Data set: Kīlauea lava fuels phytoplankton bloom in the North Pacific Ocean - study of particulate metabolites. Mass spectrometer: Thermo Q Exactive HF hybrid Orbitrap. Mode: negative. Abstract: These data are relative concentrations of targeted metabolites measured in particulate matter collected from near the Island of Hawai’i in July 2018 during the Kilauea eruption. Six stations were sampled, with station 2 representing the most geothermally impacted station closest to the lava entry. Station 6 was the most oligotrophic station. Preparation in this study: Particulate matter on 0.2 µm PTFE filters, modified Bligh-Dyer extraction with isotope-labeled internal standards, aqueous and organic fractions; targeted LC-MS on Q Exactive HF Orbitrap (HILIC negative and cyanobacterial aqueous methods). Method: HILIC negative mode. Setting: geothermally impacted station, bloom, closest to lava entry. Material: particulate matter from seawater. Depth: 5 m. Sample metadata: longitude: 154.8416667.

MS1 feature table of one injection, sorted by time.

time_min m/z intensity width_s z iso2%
9.44 221.801 5.7e4 5 - -
9.44 250.145 5.2e4 5 - -
9.46 136.876 2.5e5 7 - -
9.46 127.896 1.3e5 14 - -
9.46 61.998 1.3e5 12 - -
9.46 134.960 8.2e4 11 - -
9.47 180.812 2.4e5 13 - -
9.47 194.905 2.3e5 26 - -
9.47 96.969 2.1e5 5 - -
9.47 173.828 1.4e5 15 - -
9.47 260.981 9.7e4 15 - -
9.47 336.021 8.5e4 11 - -
9.47 258.983 8.2e4 15 - -
9.47 182.810 6.1e4 7 - -
9.49 61.036 1.5e5 16 - -
9.49 79.956 7.3e4 10 - -
9.50 283.637 8.1e4 41 - -
9.50 283.630 7.9e4 35 - -
9.52 299.099 9.6e4 17 - -
9.52 61.010 8.0e4 31 - -
9.52 137.940 6.7e4 17 - -
9.53 258.837 9.6e4 14 - -
9.53 172.830 5.0e4 12 - -
9.55 60.870 2.9e5 4 - -
9.55 291.075 7.0e4 7 - -
9.55 255.838 6.4e4 13 - -
9.56 61.027 1.7e5 5 - -
9.56 254.096 1.3e5 10 - -
9.56 132.899 1.3e5 14 - -
9.56 81.045 9.6e4 5 - -
9.56 140.071 7.7e4 18 - -
9.56 128.034 7.4e4 23 - -
9.58 83.024 3.1e5 10 - -
9.58 132.056 2.8e5 7 - -
9.58 109.040 2.4e5 10 - -
9.58 60.957 1.7e5 5 - -
9.58 256.060 1.4e5 10 - -
9.58 157.050 9.7e4 16 - -
9.58 137.891 9.5e4 30 - -
9.58 125.035 8.8e4 13 - -
9.58 306.013 6.8e4 29 - -
9.58 258.057 6.5e4 7 - -
9.58 189.077 5.8e4 17 - -
9.59 208.789 1.1e5 12 - -
9.59 206.792 9.3e4 9 - -
9.59 230.801 6.8e4 26 - -
9.59 231.803 6.8e4 16 - -
9.59 210.786 6.4e4 5 - -
9.59 256.094 6.0e4 4 - -
9.59 256.836 5.9e4 19 - -
9.61 61.017 2.4e5 7 - -
9.61 234.990 2.1e5 9 - -
9.61 213.074 1.8e5 10 - -
9.61 128.900 1.4e5 13 - -
9.61 164.035 8.4e4 18 - -
9.61 92.049 6.2e4 18 - -
9.61 250.967 6.2e4 10 - -
9.61 236.799 5.9e4 12 - -
9.62 293.176 1.5e5 24 - -
9.62 179.040 1.3e5 11 - -
9.62 60.967 1.2e5 19 - -
9.64 61.115 3.3e5 12 - -
9.64 177.043 2.7e5 9 - -
9.64 172.841 2.3e5 9 - -
9.64 333.131 1.2e5 12 - -
9.64 129.091 1.0e5 21 - -
9.64 234.803 6.5e4 8 - -
9.64 124.990 6.3e4 34 - -
9.64 290.007 5.6e4 17 - -
9.65 236.987 1.8e5 11 - -
9.65 230.904 1.8e5 8 - -
9.65 61.027 1.3e5 22 - -
9.65 232.901 9.8e4 7 - -
9.65 238.128 9.5e4 28 - -
9.65 161.045 9.0e4 31 - -
9.65 229.108 7.4e4 6 - -
9.65 252.839 6.3e4 15 - -
9.65 333.916 4.8e4 16 - -
9.67 96.976 1.5e5 14 - -
9.67 417.181 9.8e4 22 - -
9.67 355.958 9.4e4 14 - -
9.67 182.930 8.7e4 16 - -
9.69 174.839 3.7e5 10 - -
9.69 173.081 2.4e5 8 - -
9.69 176.836 2.3e5 8 - -
9.69 159.905 2.3e5 11 - -
9.69 166.835 2.1e5 17 - -
9.69 168.832 1.1e5 21 - -
9.69 170.833 1.1e5 27 - -
9.69 61.004 8.4e4 24 - -
9.69 332.860 8.1e4 13 - -
9.69 190.816 7.7e4 5 - -
9.69 215.068 7.2e4 11 - -
9.69 150.055 5.9e4 10 - -
9.70 229.048 3.3e5 12 - -
9.70 61.115 2.9e5 4 - -
9.70 138.859 1.8e5 16 - -
9.70 60.947 1.1e5 16 - -
9.70 350.868 5.1e4 6 - -
9.72 135.894 2.2e5 41 - -
9.72 242.104 2.0e5 22 - -
9.72 231.045 1.8e5 6 - -
9.72 212.928 1.3e5 17 - -
9.72 61.036 1.2e5 20 - -
9.72 140.872 1.1e5 20 - -
9.72 227.777 1.0e5 17 - -
9.72 165.040 8.8e4 30 - -
9.72 304.016 7.6e4 28 - -
9.72 152.871 6.1e4 8 - -
9.72 260.787 5.4e4 7 - -
9.72 103.998 5.1e4 29 - -
9.72 232.801 5.1e4 9 - -
9.72 406.903 4.9e4 9 - -
9.72 263.021 4.4e4 6 - -
9.73 154.947 3.4e5 50 - -
9.73 170.996 2.8e5 47 - -
9.73 211.931 1.7e5 21 - -
9.73 329.923 1.3e5 22 - -
9.73 130.956 1.0e5 19 - -
9.75 276.932 1.5e5 30 - -
9.75 311.913 1.3e5 24 - -
9.75 257.925 9.8e4 21 - -
9.75 393.279 7.0e4 26 - -
9.75 202.013 6.9e4 8 - -
9.75 179.035 6.4e4 9 - -
9.75 181.048 5.5e4 11 - -
9.76 106.040 3.6e5 5 - -
9.76 138.874 3.2e5 23 - -
9.76 61.115 2.6e5 10 - -
9.76 107.035 1.4e5 4 - -
9.76 92.959 1.1e5 46 - -
9.76 259.921 8.4e4 28 - -
9.76 110.933 6.9e4 20 - -
9.76 275.987 5.7e4 8 - -
9.76 206.163 4.1e4 7 - -
9.78 108.936 1.7e5 55 - -
9.78 154.993 1.5e5 5 - -
9.78 213.941 8.5e4 10 - -
9.78 328.169 8.1e4 26 - -
9.78 199.170 4.3e4 18 - -
9.79 60.957 9.2e4 30 - -
9.79 260.918 7.2e4 16 - -
9.79 272.896 6.2e4 6 - -
9.79 71.013 5.1e4 16 - -
9.79 292.005 4.6e4 7 - -
9.81 188.092 1.9e5 15 - -
9.81 216.934 1.2e5 21 - -
9.81 177.859 7.9e4 41 - -
9.82 136.877 2.8e5 25 - -
9.82 257.939 8.9e4 52 - -
9.82 286.877 8.3e4 15 - -
9.82 149.045 5.7e4 9 - -
9.84 60.983 2.9e5 14 - -
9.84 169.098 2.1e5 24 - -
9.84 102.055 9.6e4 13 - -
9.84 206.822 7.4e4 14 - -
9.84 60.974 5.7e4 10 - -
9.84 273.990 4.8e4 11 - -
9.85 127.075 2.2e5 8 - -
9.85 180.066 1.2e5 11 - -
9.85 259.130 8.3e4 6 - -
9.85 178.858 7.3e4 41 - -
9.85 228.070 6.8e4 12 - -
9.85 337.899 6.6e4 5 - -
9.87 110.898 5.6e4 28 - -
9.87 347.879 4.5e4 6 - -
9.87 250.145 3.9e4 44 - -
9.88 61.115 1.6e5 5 - -
9.88 217.108 1.3e5 9 - -
9.88 357.955 8.9e4 48 - -
9.88 190.816 6.9e4 9 - -
9.88 147.029 5.9e4 18 - -
9.88 178.842 3.6e4 8 - -
9.90 234.922 2.3e5 43 - -
9.90 96.976 9.9e4 15 - -
9.90 311.902 8.8e4 41 - -
9.90 260.787 5.9e4 9 - -
9.90 234.929 5.2e4 43 - -
9.90 188.819 4.2e4 8 - -
9.90 192.813 4.1e4 33 - -
9.90 491.994 3.3e4 9 - -
9.91 60.981 1.9e5 6 - -
9.91 336.899 1.8e5 30 - -
9.91 247.061 1.5e5 22 - -
9.91 78.958 1.1e5 17 - -
9.91 61.027 9.9e4 5 - -
9.91 290.906 8.0e4 31 - -
9.91 288.874 6.2e4 17 - -
9.91 415.914 5.8e4 8 - -
9.91 212.947 5.2e4 11 - -
9.91 367.886 5.1e4 23 - -
9.91 150.886 4.4e4 13 - -
9.91 417.911 4.1e4 6 - -
9.91 99.969 2.6e4 8 - -
9.93 287.912 2.8e5 31 1 42
9.93 157.036 1.8e5 11 - -
9.93 365.889 1.2e5 19 - -
9.93 210.942 1.1e5 6 - -
9.93 214.080 9.0e4 16 - -
9.93 174.860 8.4e4 24 - -
